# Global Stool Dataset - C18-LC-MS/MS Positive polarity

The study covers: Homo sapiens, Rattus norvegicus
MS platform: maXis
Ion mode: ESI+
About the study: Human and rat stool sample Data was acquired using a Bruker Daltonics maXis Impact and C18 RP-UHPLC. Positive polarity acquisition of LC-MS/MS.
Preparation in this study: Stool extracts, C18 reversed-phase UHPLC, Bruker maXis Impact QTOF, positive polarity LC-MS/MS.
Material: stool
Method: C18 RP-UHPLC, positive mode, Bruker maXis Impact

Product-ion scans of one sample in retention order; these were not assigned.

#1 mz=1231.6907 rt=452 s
Ion m/z | rel. int.
---: | ---:
180.1052 | 4
331.1387 | 7
349.1508 | 10
367.1625 | 6
385.1512 | 3
456.2278 | 12
457.2271 | 4
510.2391 | 52
511.2437 | 19
512.2494 | 4
633.3033 | 7
634.3029 | 4
635.3266 | 100
636.3291 | 37
637.3309 | 11
927.5070 | 3
1229.6781 | 5
1231.6919 | 55

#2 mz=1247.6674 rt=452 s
Ion m/z | rel. int.
---: | ---:
155.0725 | 2
173.0808 | 1
180.1041 | 3
305.1937 | 1
365.1195 | 2
472.2019 | 3
473.2043 | 2
526.2095 | 2
649.2976 | 10
650.2996 | 7
650.9141 | 1
651.2992 | 100
652.3010 | 45
653.3011 | 20
654.3010 | 5
655.2946 | 3
656.3072 | 1
1247.6532 | 2

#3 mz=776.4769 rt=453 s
Ion m/z | rel. int.
---: | ---:
126.0931 | 2
162.0963 | 1
180.1057 | 100
181.1074 | 12
182.1087 | 1
303.1783 | 6
305.1920 | 10
306.1961 | 3
359.2038 | 23
360.2086 | 4
361.2142 | 1
484.2915 | 76
485.2930 | 26
486.3008 | 6
487.3051 | 1

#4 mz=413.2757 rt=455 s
Ion m/z | rel. int.
---: | ---:
107.0876 | 11
119.0866 | 15
121.1036 | 9
133.1011 | 8
135.1194 | 11
145.1048 | 8
147.1195 | 10
157.1026 | 10
159.1193 | 11
173.1375 | 9
180.1059 | 10
287.2044 | 8
355.2666 | 10
357.2821 | 14
394.2103 | 8
395.2178 | 8
411.2599 | 14
413.2735 | 100

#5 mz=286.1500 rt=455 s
Ion m/z | rel. int.
---: | ---:
103.0562 | 2
112.0785 | 4
115.0571 | 23
116.0626 | 2
131.0534 | 6
135.0465 | 32
136.0511 | 3
143.0518 | 21
144.0559 | 3
151.1012 | 3
159.0472 | 7
161.0616 | 2
171.0468 | 20
172.0513 | 4
173.0624 | 10
201.0586 | 100
202.0612 | 17
286.1491 | 13

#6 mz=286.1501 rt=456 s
Ion m/z | rel. int.
---: | ---:
112.0788 | 2
115.0568 | 25
116.0601 | 3
117.0727 | 2
131.0513 | 3
135.0470 | 31
136.0499 | 3
143.0521 | 29
144.0553 | 3
151.1022 | 4
159.0472 | 7
161.0621 | 2
171.0477 | 25
172.0511 | 3
173.0629 | 9
201.0589 | 100
202.0613 | 15
286.1490 | 14

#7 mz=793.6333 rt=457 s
Ion m/z | rel. int.
---: | ---:
177.0378 | 2
180.1034 | 6
185.0611 | 2
213.1740 | 2
286.1494 | 3
287.1510 | 2
293.1878 | 2
299.1536 | 3
303.1791 | 2
371.1961 | 2
422.2105 | 2
492.7909 | 2
499.2824 | 2
505.3061 | 3
509.3180 | 3
669.2972 | 2
791.6188 | 13
793.6320 | 100

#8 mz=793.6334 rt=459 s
Ion m/z | rel. int.
---: | ---:
120.0827 | 6
159.0928 | 6
168.1059 | 8
176.1190 | 6
180.1059 | 15
181.1089 | 8
240.1326 | 8
280.0753 | 6
286.1512 | 25
287.1542 | 10
347.2236 | 6
504.1740 | 6
505.3093 | 6
507.2832 | 6
507.3196 | 7
548.2670 | 7
791.6196 | 26
793.6365 | 100

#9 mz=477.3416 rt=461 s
Ion m/z | rel. int.
---: | ---:
109.1047 | 5
119.0901 | 7
137.1310 | 5
141.0683 | 100
142.0714 | 7
149.0962 | 10
151.0783 | 10
159.1181 | 6
169.1022 | 7
171.1224 | 6
177.0913 | 6
180.1059 | 10
215.1792 | 5
221.1606 | 5
287.1416 | 5
417.3215 | 20
425.3131 | 5
477.3440 | 57

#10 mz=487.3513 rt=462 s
Ion m/z | rel. int.
---: | ---:
133.1044 | 44
135.1194 | 34
143.0913 | 32
149.0969 | 37
157.1067 | 35
165.0934 | 32
171.1175 | 41
173.1367 | 50
180.1062 | 63
185.1323 | 41
205.1295 | 40
205.1602 | 31
211.1481 | 44
213.1639 | 32
231.1446 | 32
359.1997 | 34
441.3044 | 37
487.3491 | 100

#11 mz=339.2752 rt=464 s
Ion m/z | rel. int.
---: | ---:
105.0799 | 11
161.1374 | 11
162.0963 | 15
176.1480 | 13
180.1045 | 100
180.1809 | 11
181.1123 | 28
187.1487 | 17
201.1678 | 12
206.0540 | 46
207.0640 | 15
224.0636 | 44
242.0739 | 11
252.1328 | 17
280.2678 | 27
281.2763 | 11
296.7294 | 11
321.2562 | 14

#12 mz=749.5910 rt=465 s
Ion m/z | rel. int.
---: | ---:
121.1045 | 6
135.1187 | 6
147.1195 | 9
164.0742 | 9
168.1069 | 7
175.1513 | 6
180.1054 | 40
189.1654 | 7
215.1840 | 7
305.1890 | 6
331.1726 | 9
339.2724 | 9
357.1732 | 11
357.2875 | 100
358.2898 | 20
359.2941 | 5
375.3028 | 6
456.2596 | 13

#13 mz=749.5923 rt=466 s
Ion m/z | rel. int.
---: | ---:
149.1360 | 11
164.0723 | 25
180.1054 | 73
181.1116 | 14
195.1392 | 10
217.1600 | 11
243.2149 | 14
286.1534 | 12
305.1916 | 22
306.1949 | 11
331.1685 | 18
339.2772 | 13
357.1764 | 14
357.2860 | 100
358.2921 | 30
456.2612 | 40
457.2633 | 12
749.6022 | 21

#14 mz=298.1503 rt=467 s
Ion m/z | rel. int.
---: | ---:
103.0570 | 8
108.0828 | 7
115.0564 | 6
120.0834 | 6
131.0510 | 25
141.0726 | 100
142.0765 | 14
150.0953 | 7
159.0457 | 6
166.0929 | 6
168.1060 | 14
169.0682 | 97
170.0712 | 15
180.1053 | 40
197.0641 | 22
199.0796 | 30
227.0739 | 38
228.0781 | 11

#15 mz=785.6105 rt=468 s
Ion m/z | rel. int.
---: | ---:
135.1201 | 4
147.1190 | 4
161.1362 | 4
175.1519 | 3
180.1067 | 3
189.1700 | 3
195.1415 | 3
201.1672 | 3
221.1568 | 3
247.1747 | 3
321.2665 | 4
339.2766 | 15
340.2783 | 6
357.2874 | 100
358.2898 | 27
359.2920 | 5
375.2981 | 9
376.2992 | 4

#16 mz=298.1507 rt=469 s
Ion m/z | rel. int.
---: | ---:
103.0547 | 12
108.0833 | 24
115.0563 | 15
121.0902 | 13
131.0520 | 21
138.0944 | 9
141.0722 | 74
142.0785 | 12
150.0963 | 13
168.1062 | 15
169.0679 | 100
170.0709 | 17
180.1058 | 63
181.1113 | 8
197.0638 | 32
199.0776 | 10
227.0762 | 53
228.0771 | 11

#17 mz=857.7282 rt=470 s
Ion m/z | rel. int.
---: | ---:
107.0898 | 39
109.1026 | 60
119.0918 | 38
121.1042 | 50
123.1198 | 56
135.1180 | 43
149.1362 | 100
155.1114 | 50
159.1177 | 41
161.1327 | 53
175.1520 | 55
177.1669 | 39
271.2399 | 40
293.1927 | 41
391.2895 | 49
465.2926 | 56
469.3038 | 53
713.6336 | 73

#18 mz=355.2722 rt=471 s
Ion m/z | rel. int.
---: | ---:
93.0727 | 23
107.0887 | 32
121.1054 | 28
133.1045 | 21
135.1199 | 31
145.1050 | 100
147.1201 | 20
149.1366 | 52
157.1024 | 21
159.1215 | 24
163.1491 | 21
173.1344 | 25
189.1684 | 25
199.1529 | 21
201.1678 | 39
261.1886 | 27
309.2639 | 61
355.2720 | 21

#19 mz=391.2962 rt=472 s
Ion m/z | rel. int.
---: | ---:
105.0727 | 10
133.1045 | 12
145.1050 | 67
147.1201 | 19
149.1358 | 26
159.1205 | 17
161.1358 | 14
199.1528 | 27
201.1681 | 18
213.1685 | 20
215.1842 | 22
227.1849 | 13
309.2658 | 100
310.2682 | 19
319.2496 | 9
337.2608 | 22
355.2722 | 51
356.2750 | 10

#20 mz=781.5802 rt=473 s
Ion m/z | rel. int.
---: | ---:
145.1044 | 5
149.1354 | 3
215.1837 | 4
245.1589 | 4
309.2653 | 66
310.2681 | 15
319.2488 | 3
327.2755 | 4
337.2605 | 26
338.2639 | 6
355.2718 | 100
356.2751 | 25
357.2773 | 3
373.2828 | 100
374.2860 | 30
375.2874 | 3
391.2939 | 40
392.2957 | 10

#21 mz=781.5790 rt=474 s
Ion m/z | rel. int.
---: | ---:
145.1053 | 5
215.1836 | 4
245.1595 | 3
309.2643 | 60
310.2668 | 19
319.2499 | 4
327.2756 | 5
337.2600 | 22
338.2643 | 6
355.2712 | 89
356.2749 | 25
357.2788 | 4
373.2825 | 100
374.2857 | 27
375.2870 | 4
391.2934 | 45
392.2952 | 14
393.2707 | 5

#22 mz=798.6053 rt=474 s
Ion m/z | rel. int.
---: | ---:
180.1066 | 4
309.2652 | 11
310.2665 | 5
337.2583 | 12
355.2710 | 36
356.2722 | 11
373.2823 | 84
373.3354 | 5
374.2864 | 21
375.2950 | 4
391.2930 | 100
392.2953 | 32
409.1838 | 8
413.2744 | 68
414.2808 | 4
605.4175 | 6
795.6432 | 8
796.6529 | 4

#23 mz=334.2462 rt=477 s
Ion m/z | rel. int.
---: | ---:
97.9720 | 1
112.0793 | 6
121.1075 | 2
123.0468 | 28
124.0519 | 2
145.1015 | 2
149.0586 | 3
157.0644 | 1
163.0773 | 3
163.1510 | 2
168.1408 | 1
204.0967 | 1
210.1909 | 2
224.2071 | 2
234.1113 | 2
249.1502 | 3
316.2326 | 2
334.2454 | 100

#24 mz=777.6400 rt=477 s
Ion m/z | rel. int.
---: | ---:
135.1206 | 5
180.1055 | 12
305.1895 | 5
309.2657 | 24
310.2674 | 6
325.2641 | 6
327.2756 | 7
337.2611 | 12
355.2719 | 28
356.2715 | 9
371.2679 | 15
372.2738 | 6
373.2836 | 38
374.2825 | 5
389.2714 | 5
391.2945 | 16
484.2934 | 13
777.6404 | 100

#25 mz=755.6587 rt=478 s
Ion m/z | rel. int.
---: | ---:
109.1044 | 40
121.1040 | 43
123.1199 | 64
135.1208 | 45
147.1201 | 49
149.1355 | 90
161.1350 | 41
163.1516 | 38
175.1513 | 44
189.1680 | 41
203.1837 | 41
205.1986 | 38
363.2602 | 46
611.5721 | 60
612.5695 | 37
629.5767 | 54
752.6281 | 100
753.6294 | 62

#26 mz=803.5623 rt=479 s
Ion m/z | rel. int.
---: | ---:
180.1055 | 1
293.2037 | 1
371.2610 | 1
373.2849 | 2
411.1041 | 1
411.2612 | 94
412.2643 | 49
413.2758 | 100
414.2794 | 29
415.2810 | 6
429.2687 | 2
430.2744 | 1
431.2858 | 4

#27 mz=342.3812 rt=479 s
Ion m/z | rel. int.
---: | ---:
97.1024 | 2
115.0785 | 1
147.1181 | 1
175.1577 | 2
184.2085 | 6
186.2253 | 11
187.2287 | 2
202.2209 | 10
203.1157 | 1
203.2262 | 2
215.1587 | 1
225.1743 | 1
235.1442 | 1
241.1248 | 2
252.1339 | 2
272.2471 | 1
282.1312 | 2
342.3824 | 100

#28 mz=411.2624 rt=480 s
Ion m/z | rel. int.
---: | ---:
131.0885 | 1
144.0605 | 2
145.1057 | 2
146.1124 | 1
149.1377 | 2
159.0906 | 2
159.1196 | 2
175.1173 | 2
201.1691 | 2
203.1498 | 1
213.1657 | 2
223.1541 | 1
225.1694 | 2
241.2039 | 1
310.2657 | 2
325.2643 | 2
355.2709 | 2
411.2615 | 100

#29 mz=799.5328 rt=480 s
Ion m/z | rel. int.
---: | ---:
371.2670 | 3
372.2708 | 2
373.2793 | 2
389.2773 | 2
391.2957 | 2
411.2619 | 100
412.2660 | 32
413.2766 | 28
414.2814 | 5
429.2739 | 3

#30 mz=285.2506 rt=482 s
Ion m/z | rel. int.
---: | ---:
91.0591 | 3
93.0743 | 6
95.0886 | 14
105.0734 | 5
107.0882 | 9
109.1039 | 10
115.0576 | 23
121.1042 | 5
135.0476 | 20
135.1188 | 5
143.0530 | 21
149.1369 | 4
151.1015 | 5
159.0494 | 8
171.0488 | 25
173.0636 | 9
201.0601 | 100
202.0644 | 12

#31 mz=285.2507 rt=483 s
Ion m/z | rel. int.
---: | ---:
91.0566 | 6
95.0885 | 10
107.0889 | 4
109.1045 | 8
115.0577 | 27
117.0736 | 3
121.1054 | 3
131.0552 | 3
135.0480 | 30
135.1205 | 4
143.0527 | 25
151.1030 | 4
159.0481 | 10
171.0485 | 22
172.0518 | 3
173.0631 | 12
201.0595 | 100
202.0626 | 18

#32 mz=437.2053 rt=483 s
Ion m/z | rel. int.
---: | ---:
121.1038 | 9
126.0923 | 6
133.1054 | 11
145.1015 | 5
147.1189 | 6
148.0820 | 6
168.1079 | 8
173.1364 | 6
175.1502 | 9
199.1530 | 7
213.1655 | 6
272.2117 | 5
303.1308 | 6
327.2708 | 7
379.2869 | 11
399.3360 | 6
435.2918 | 6
437.2046 | 100

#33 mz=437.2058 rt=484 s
Ion m/z | rel. int.
---: | ---:
95.0902 | 11
107.0506 | 11
108.0834 | 10
119.0903 | 10
131.0898 | 8
145.1076 | 10
149.1008 | 9
159.1257 | 8
162.1380 | 10
168.1074 | 8
171.1223 | 8
201.1706 | 8
216.1839 | 8
231.1438 | 8
255.2235 | 8
288.0936 | 8
305.1894 | 10
437.2049 | 100

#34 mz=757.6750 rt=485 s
Ion m/z | rel. int.
---: | ---:
95.0881 | 26
109.1046 | 37
121.1043 | 30
123.1195 | 42
135.1199 | 48
137.1374 | 44
149.1366 | 66
161.1369 | 31
163.1520 | 74
177.1687 | 44
189.1672 | 30
191.1849 | 34
203.1843 | 46
217.1995 | 27
303.2746 | 25
631.5974 | 100
632.6025 | 57
649.6128 | 31

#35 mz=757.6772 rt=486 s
Ion m/z | rel. int.
---: | ---:
109.1044 | 50
121.1042 | 38
123.1204 | 41
135.1205 | 47
137.1359 | 42
147.1201 | 29
149.1362 | 79
163.1524 | 67
175.1521 | 32
177.1680 | 37
189.1682 | 34
191.1842 | 30
203.1835 | 33
205.1990 | 25
217.2010 | 35
631.5990 | 100
632.6018 | 45
649.6071 | 36

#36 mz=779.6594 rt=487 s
Ion m/z | rel. int.
---: | ---:
168.1014 | 2
180.1056 | 3
286.1599 | 1
305.1877 | 2
337.2608 | 2
355.2743 | 6
357.2827 | 2
371.2717 | 3
372.2725 | 2
373.2823 | 5
374.2874 | 1
389.2734 | 3
391.2558 | 6
391.2938 | 4
392.2605 | 3
437.2076 | 2
777.6434 | 8
779.6592 | 100

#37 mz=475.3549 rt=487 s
Ion m/z | rel. int.
---: | ---:
130.0650 | 3
131.0881 | 4
137.0997 | 11
147.1233 | 4
149.1013 | 7
149.1370 | 5
157.1066 | 5
161.1341 | 3
163.1532 | 3
165.0955 | 100
166.0971 | 16
175.1204 | 6
175.1537 | 4
189.1303 | 8
203.1815 | 3
205.1323 | 6
231.1530 | 3
269.2040 | 4

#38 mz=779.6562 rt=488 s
Ion m/z | rel. int.
---: | ---:
136.0735 | 4
180.1079 | 6
303.1485 | 4
309.2676 | 12
313.2141 | 4
337.2561 | 7
355.2734 | 16
355.3212 | 5
356.2794 | 4
371.2734 | 4
372.2638 | 6
373.2832 | 23
391.2579 | 13
391.2975 | 7
411.2581 | 4
427.2598 | 6
777.6428 | 18
779.6570 | 100

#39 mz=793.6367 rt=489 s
Ion m/z | rel. int.
---: | ---:
104.0557 | 4
136.0799 | 5
141.1046 | 4
168.1084 | 4
180.1042 | 7
181.1095 | 5
208.1064 | 4
253.2081 | 4
307.2373 | 4
377.2736 | 4
391.2446 | 4
423.2765 | 4
437.2085 | 5
778.6292 | 4
790.4521 | 5
791.5462 | 4
791.6240 | 25
793.6364 | 100

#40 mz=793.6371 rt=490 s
Ion m/z | rel. int.
---: | ---:
113.0999 | 8
117.0650 | 8
136.0782 | 8
155.0764 | 12
173.0387 | 9
180.1050 | 18
181.1150 | 8
293.1924 | 8
405.1963 | 8
413.1939 | 7
437.2021 | 9
562.7510 | 7
732.4061 | 8
791.4282 | 10
791.5057 | 7
791.6222 | 44
791.7405 | 8
793.6339 | 100

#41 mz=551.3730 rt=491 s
Ion m/z | rel. int.
---: | ---:
107.0884 | 3
121.1014 | 5
124.0794 | 6
126.0942 | 4
136.1158 | 30
137.1155 | 5
163.1431 | 3
175.1526 | 4
180.1059 | 100
181.1093 | 16
259.1275 | 17
259.1875 | 10
260.1279 | 6
299.1879 | 9
300.1921 | 8
301.1948 | 4
303.1799 | 8
549.3766 | 4

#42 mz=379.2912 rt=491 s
Ion m/z | rel. int.
---: | ---:
109.1045 | 25
121.0304 | 9
131.0915 | 14
139.0837 | 11
145.1124 | 13
147.1150 | 8
149.1309 | 10
159.1192 | 12
173.1422 | 9
178.1035 | 10
185.0215 | 8
215.1035 | 9
227.0876 | 8
263.0834 | 8
301.1533 | 9
332.2088 | 10
359.2899 | 13
379.2933 | 100

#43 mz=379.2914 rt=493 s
Ion m/z | rel. int.
---: | ---:
133.0667 | 17
133.1049 | 24
135.0840 | 17
135.1254 | 18
145.1062 | 25
155.0717 | 17
163.1766 | 15
169.1046 | 28
174.1361 | 17
180.1126 | 22
221.0920 | 16
225.1743 | 20
252.1331 | 16
282.1491 | 15
313.2157 | 15
329.2253 | 15
377.2655 | 15
379.2904 | 100

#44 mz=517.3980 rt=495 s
Ion m/z | rel. int.
---: | ---:
133.1059 | 10
135.0838 | 9
141.0680 | 16
165.0928 | 7
179.1476 | 9
180.1055 | 8
213.1722 | 7
217.1170 | 7
257.1527 | 8
261.1546 | 7
277.1904 | 8
293.2036 | 7
355.2747 | 7
413.2708 | 7
465.2686 | 8
487.3867 | 7
515.3806 | 38
517.4008 | 100

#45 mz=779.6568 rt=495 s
Ion m/z | rel. int.
---: | ---:
161.1371 | 12
180.1101 | 20
293.1875 | 25
309.2628 | 44
310.2662 | 16
337.2628 | 25
338.2706 | 11
355.2721 | 63
356.2726 | 16
373.2826 | 66
387.2612 | 18
388.2611 | 13
389.2764 | 15
391.2551 | 28
391.2918 | 30
776.6208 | 18
777.6379 | 88
779.6574 | 100

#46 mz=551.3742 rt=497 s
Ion m/z | rel. int.
---: | ---:
124.0788 | 6
126.0935 | 2
134.1015 | 3
136.1156 | 58
137.1186 | 6
180.1065 | 100
181.1087 | 12
259.1875 | 44
260.1893 | 9
299.1809 | 4
300.1895 | 2
301.1991 | 6
302.1996 | 2
303.1768 | 4
305.1934 | 6
424.2658 | 2
426.2858 | 14
427.2914 | 4

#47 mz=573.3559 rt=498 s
Ion m/z | rel. int.
---: | ---:
146.0615 | 22
148.0761 | 25
162.1157 | 12
168.1050 | 11
202.0884 | 100
203.0929 | 24
269.1666 | 7
281.1712 | 19
283.1834 | 9
313.1587 | 12
315.1748 | 90
316.1800 | 25
325.1581 | 8
327.1743 | 36
328.1810 | 12
448.2745 | 8
563.2655 | 8
573.3543 | 27

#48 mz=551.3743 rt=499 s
Ion m/z | rel. int.
---: | ---:
120.0816 | 2
121.0924 | 2
122.0994 | 2
124.0788 | 7
126.0948 | 2
134.1000 | 3
136.1156 | 54
137.1180 | 6
180.1065 | 100
181.1082 | 13
259.1874 | 40
260.1901 | 7
300.1889 | 2
301.1989 | 9
302.1988 | 2
305.1919 | 5
426.2848 | 15
427.2898 | 4

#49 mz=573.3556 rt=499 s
Ion m/z | rel. int.
---: | ---:
146.0616 | 21
148.0762 | 29
162.1127 | 5
168.1054 | 12
184.0762 | 6
202.0896 | 100
203.0895 | 16
269.1709 | 7
281.1667 | 20
283.1890 | 7
315.1754 | 100
316.1801 | 22
323.1807 | 9
327.1757 | 42
328.1802 | 10
448.2599 | 10
563.2807 | 9
573.3558 | 38

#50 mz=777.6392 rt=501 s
Ion m/z | rel. int.
---: | ---:
109.1043 | 1
155.0733 | 1
180.1095 | 2
199.1879 | 1
258.1890 | 1
301.2215 | 2
305.1893 | 1
325.2582 | 1
347.2617 | 1
353.2543 | 2
357.2867 | 1
365.2225 | 1
371.2639 | 2
383.1888 | 1
532.1542 | 1
689.5904 | 1
775.6225 | 9
777.6406 | 100

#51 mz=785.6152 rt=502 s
Ion m/z | rel. int.
---: | ---:
161.1363 | 2
175.1518 | 2
189.1678 | 2
195.1429 | 4
215.1845 | 4
221.1589 | 4
229.2001 | 3
243.2156 | 3
247.1759 | 2
261.1907 | 2
275.2067 | 2
321.2659 | 4
339.2771 | 11
340.2802 | 3
357.2910 | 100
358.2920 | 41
359.2944 | 5
375.2993 | 5

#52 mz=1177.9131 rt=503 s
Ion m/z | rel. int.
---: | ---:
189.1681 | 1
195.1422 | 1
215.1843 | 1
243.2161 | 1
339.2769 | 8
340.2803 | 2
357.2906 | 100
357.9075 | 1
358.2918 | 35
359.2942 | 5
375.2991 | 23
376.3019 | 6
393.3097 | 3
767.6025 | 3
768.6033 | 2
785.6138 | 19
786.6161 | 8
787.6194 | 2

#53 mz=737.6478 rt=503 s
Ion m/z | rel. int.
---: | ---:
95.0890 | 33
107.0879 | 33
109.1049 | 47
123.1205 | 45
135.1195 | 71
137.1352 | 47
147.1192 | 44
149.1356 | 100
161.1365 | 35
163.1522 | 37
177.1671 | 50
180.1067 | 35
189.1676 | 43
191.1832 | 51
203.1842 | 33
217.2029 | 41
559.5379 | 46
611.5720 | 72

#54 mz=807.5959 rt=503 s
Ion m/z | rel. int.
---: | ---:
357.2874 | 9
358.2914 | 3
413.2767 | 3
415.2932 | 100
416.2961 | 30
417.2982 | 4
433.3033 | 12
434.3075 | 4
449.2685 | 1
608.4380 | 1
608.9363 | 1
805.5508 | 1

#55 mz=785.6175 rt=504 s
Ion m/z | rel. int.
---: | ---:
147.1209 | 2
175.1523 | 2
189.1685 | 3
195.1430 | 5
215.1851 | 5
221.1593 | 4
229.2007 | 2
243.2171 | 3
247.1757 | 3
261.1918 | 2
275.2078 | 2
321.2663 | 4
339.2776 | 12
340.2798 | 3
357.2914 | 100
358.2924 | 40
359.2946 | 4
375.2990 | 5

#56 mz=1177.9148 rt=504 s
Ion m/z | rel. int.
---: | ---:
195.1426 | 1
243.2171 | 1
339.2779 | 7
340.2798 | 2
357.2906 | 100
357.9081 | 1
358.2925 | 28
359.2953 | 3
375.2997 | 17
376.3032 | 5
393.3100 | 2
767.6008 | 2
768.6053 | 1
785.6135 | 10
786.6163 | 5
787.6216 | 1

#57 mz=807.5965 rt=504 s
Ion m/z | rel. int.
---: | ---:
357.2883 | 7
358.2916 | 2
411.2629 | 2
412.2722 | 1
413.2764 | 6
414.2787 | 2
415.2936 | 100
416.2961 | 25
417.2999 | 3
433.3041 | 11
434.3047 | 3
608.9345 | 1
805.5481 | 1

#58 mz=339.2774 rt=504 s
Ion m/z | rel. int.
---: | ---:
105.0703 | 28
121.1050 | 30
131.0872 | 35
133.1066 | 29
135.1230 | 35
147.1168 | 50
157.1019 | 25
161.1383 | 44
173.1379 | 63
183.1252 | 28
201.1666 | 32
213.1684 | 46
215.1797 | 36
226.1718 | 35
265.2014 | 29
321.2657 | 52
322.2647 | 47
339.2766 | 100

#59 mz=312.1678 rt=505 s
Ion m/z | rel. int.
---: | ---:
103.0582 | 7
112.0783 | 5
131.0525 | 22
135.0480 | 3
138.0941 | 7
141.0736 | 79
142.0772 | 8
159.0476 | 4
161.0634 | 8
164.1118 | 4
169.0692 | 100
170.0721 | 13
197.0650 | 31
198.0683 | 6
199.0806 | 28
227.0759 | 44
228.0783 | 10
312.1660 | 4

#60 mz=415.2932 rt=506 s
Ion m/z | rel. int.
---: | ---:
107.0883 | 8
119.0882 | 45
120.0908 | 6
145.1050 | 7
147.1198 | 11
149.1354 | 8
161.1400 | 8
175.1505 | 6
195.1436 | 7
201.1698 | 7
215.1852 | 9
221.1590 | 6
247.1804 | 6
337.2611 | 6
355.2751 | 12
357.2894 | 17
413.2763 | 100
415.2928 | 59

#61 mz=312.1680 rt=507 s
Ion m/z | rel. int.
---: | ---:
103.0575 | 7
112.0777 | 5
115.0575 | 4
131.0523 | 18
138.0951 | 6
141.0735 | 85
142.0771 | 12
159.0486 | 4
161.0636 | 7
169.0690 | 100
170.0724 | 13
197.0645 | 28
198.0675 | 6
199.0797 | 28
200.0835 | 3
227.0755 | 48
228.0787 | 7
312.1670 | 3

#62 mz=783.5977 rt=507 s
Ion m/z | rel. int.
---: | ---:
175.1519 | 3
195.1423 | 4
215.1843 | 4
221.1581 | 3
243.2159 | 3
247.1762 | 3
321.2654 | 3
337.2606 | 10
338.2643 | 3
339.2764 | 11
355.2722 | 35
356.2745 | 9
357.2886 | 100
358.2911 | 24
359.2950 | 3
373.2831 | 18
374.2874 | 6
375.2971 | 4

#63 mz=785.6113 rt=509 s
Ion m/z | rel. int.
---: | ---:
163.1528 | 2
175.1530 | 3
195.1424 | 4
215.1829 | 3
221.1582 | 3
229.2001 | 3
243.2154 | 2
247.1749 | 3
261.1925 | 2
337.2600 | 3
339.2775 | 9
355.2728 | 13
356.2742 | 6
357.2883 | 100
358.2911 | 27
359.2942 | 4
373.2827 | 7
375.3000 | 5

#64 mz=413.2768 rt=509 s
Ion m/z | rel. int.
---: | ---:
105.0722 | 17
107.0884 | 21
115.0594 | 16
119.0881 | 53
121.1039 | 28
131.0898 | 21
145.1031 | 17
147.1199 | 26
157.1013 | 16
161.1369 | 27
175.1518 | 17
213.1701 | 22
289.2208 | 16
355.2771 | 21
357.2882 | 47
358.2951 | 23
397.3201 | 38
413.2776 | 100

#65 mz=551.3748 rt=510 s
Ion m/z | rel. int.
---: | ---:
121.0925 | 1
124.0792 | 2
126.0945 | 3
136.1158 | 22
137.1184 | 2
180.1069 | 100
181.1100 | 10
259.1870 | 13
260.1895 | 3
261.2018 | 2
301.1987 | 2
305.1934 | 3
426.2859 | 5
427.2880 | 1

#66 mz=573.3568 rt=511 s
Ion m/z | rel. int.
---: | ---:
146.0619 | 11
148.0773 | 27
149.0810 | 3
168.1027 | 3
180.1073 | 2
202.0890 | 91
203.0919 | 11
269.1686 | 4
281.1668 | 10
283.1841 | 9
313.1614 | 2
315.1755 | 100
316.1777 | 14
323.1852 | 3
327.1752 | 38
328.1788 | 13
448.2677 | 3
573.3558 | 18

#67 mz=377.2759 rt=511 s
Ion m/z | rel. int.
---: | ---:
105.0734 | 24
107.0887 | 41
121.1037 | 25
133.1045 | 33
135.1193 | 44
147.1205 | 34
149.1353 | 30
161.1363 | 33
163.1524 | 22
175.1523 | 31
201.1694 | 21
215.1852 | 26
221.1601 | 20
321.1652 | 20
334.1473 | 27
357.2872 | 96
358.2895 | 39
377.2759 | 100

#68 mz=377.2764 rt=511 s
Ion m/z | rel. int.
---: | ---:
105.0738 | 30
107.0893 | 26
109.1039 | 27
121.1039 | 39
135.1193 | 27
147.1203 | 47
149.1375 | 47
159.1206 | 25
161.1366 | 37
163.1512 | 30
175.1523 | 28
187.1516 | 25
195.1424 | 24
201.1684 | 31
215.1829 | 45
334.1496 | 62
357.2871 | 100
377.2753 | 82

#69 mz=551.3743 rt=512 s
Ion m/z | rel. int.
---: | ---:
121.0938 | 1
124.0788 | 2
126.0936 | 4
134.0998 | 1
136.1157 | 26
137.1179 | 3
138.0957 | 2
180.1070 | 100
181.1097 | 15
182.1122 | 1
259.1865 | 19
260.1895 | 3
261.2015 | 3
301.2004 | 2
305.1927 | 5
426.2867 | 4
427.2922 | 1

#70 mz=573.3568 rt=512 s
Ion m/z | rel. int.
---: | ---:
146.0621 | 15
148.0766 | 22
166.0849 | 5
168.1041 | 5
202.0891 | 100
203.0915 | 10
269.1687 | 6
281.1680 | 13
282.1675 | 6
283.1857 | 7
315.1757 | 91
316.1764 | 12
317.1820 | 5
323.1831 | 5
327.1753 | 41
328.1772 | 8
448.2649 | 5
573.3607 | 24

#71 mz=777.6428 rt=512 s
Ion m/z | rel. int.
---: | ---:
92.0671 | 3
155.0758 | 4
180.1068 | 4
228.0731 | 3
293.1935 | 4
293.2206 | 3
303.1920 | 3
312.1702 | 3
313.1743 | 3
346.1428 | 4
355.2731 | 6
373.2866 | 3
449.2688 | 3
467.2878 | 4
527.3244 | 3
775.2437 | 3
775.6244 | 37
777.6403 | 100

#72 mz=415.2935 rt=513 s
Ion m/z | rel. int.
---: | ---:
105.0713 | 30
119.0887 | 59
133.1054 | 28
143.0878 | 22
145.1038 | 45
159.1196 | 42
161.1358 | 22
173.1377 | 22
213.1695 | 26
215.1806 | 40
227.1858 | 31
241.2000 | 34
254.2073 | 40
315.2333 | 31
397.3219 | 100
398.3225 | 54
413.2764 | 72
415.2941 | 85

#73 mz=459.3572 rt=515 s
Ion m/z | rel. int.
---: | ---:
119.0892 | 9
121.1034 | 10
135.1206 | 9
145.1037 | 10
147.1204 | 11
149.1000 | 9
161.1362 | 17
163.1507 | 8
165.0949 | 8
175.1524 | 16
177.1669 | 100
178.1723 | 18
187.1540 | 14
189.1663 | 25
205.1632 | 12
219.1777 | 9
395.3388 | 12
441.3438 | 8

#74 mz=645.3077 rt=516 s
Ion m/z | rel. int.
---: | ---:
112.0784 | 2
135.1196 | 2
180.1061 | 3
227.0744 | 7
312.1616 | 10
333.2041 | 4
333.2442 | 3
334.1488 | 100
335.1503 | 25
335.2276 | 6
336.1577 | 7
336.2361 | 2
337.1925 | 2
337.2452 | 13
352.1639 | 2
353.2737 | 3
472.3536 | 3
474.3594 | 3
